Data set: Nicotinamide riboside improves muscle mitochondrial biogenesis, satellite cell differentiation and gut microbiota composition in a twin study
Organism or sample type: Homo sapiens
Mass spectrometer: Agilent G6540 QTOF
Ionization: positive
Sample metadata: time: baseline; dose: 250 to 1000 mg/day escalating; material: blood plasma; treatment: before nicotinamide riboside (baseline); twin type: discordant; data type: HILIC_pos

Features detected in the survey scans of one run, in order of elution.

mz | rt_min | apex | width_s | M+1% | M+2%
870.624 | 1.10 | 4.3e2 | 7 | - | -
472.372 | 1.10 | 4.1e2 | 8 | - | -
213.141 | 1.10 | 3.7e2 | 4 | - | -
661.527 | 1.11 | 1.8e3 | 5 | 61 | -
513.419 | 1.11 | 8.0e2 | 40 | - | -
746.559 | 1.11 | 6.7e2 | 5 | - | -
347.312 | 1.11 | 4.9e2 | 5 | - | -
137.116 | 1.11 | 4.0e2 | 8 | - | -
695.507 | 1.11 | 3.9e2 | 3 | - | -
450.321 | 1.12 | 1.5e3 | 3 | 27 | -
336.315 | 1.12 | 1.2e3 | 5 | - | -
330.227 | 1.12 | 1.1e3 | 4 | - | -
281.223 | 1.12 | 5.2e2 | 4 | - | -
434.779 | 1.12 | 4.2e2 | 4 | - | -
835.602 | 1.12 | 3.7e2 | 3 | - | -
358.259 | 1.13 | 2.2e3 | 4 | 27 | -
288.290 | 1.13 | 1.7e3 | 24 | - | -
384.347 | 1.13 | 1.4e3 | 16 | - | -
428.333 | 1.13 | 5.3e2 | 5 | - | -
319.284 | 1.13 | 5.1e2 | 9 | - | -
156.112 | 1.13 | 4.3e2 | 13 | - | -
352.319 | 1.13 | 4.0e2 | 6 | - | -
645.496 | 1.14 | 1.4e3 | 6 | 54 | -
164.103 | 1.14 | 9.2e2 | 3 | - | -
408.328 | 1.14 | 6.5e2 | 9 | - | -
428.383 | 1.14 | 6.2e2 | 15 | - | -
585.478 | 1.14 | 5.8e2 | 16 | - | -
532.439 | 1.14 | 5.6e2 | 14 | - | -
142.097 | 1.14 | 5.3e2 | 15 | - | -
244.263 | 1.14 | 5.1e2 | 15 | - | -
484.405 | 1.14 | 4.0e2 | 8 | - | -
151.096 | 1.15 | 2.0e3 | 17 | - | -
377.325 | 1.15 | 1.0e3 | 14 | - | -
381.341 | 1.15 | 8.2e2 | 10 | - | -
688.526 | 1.15 | 5.4e2 | 4 | - | -
229.196 | 1.15 | 5.2e2 | 6 | - | -
214.178 | 1.15 | 5.0e2 | 8 | - | -
769.594 | 1.15 | 4.1e2 | 6 | - | -
272.186 | 1.16 | 1.5e3 | 5 | - | -
626.302 | 1.16 | 1.1e3 | 2 | - | -
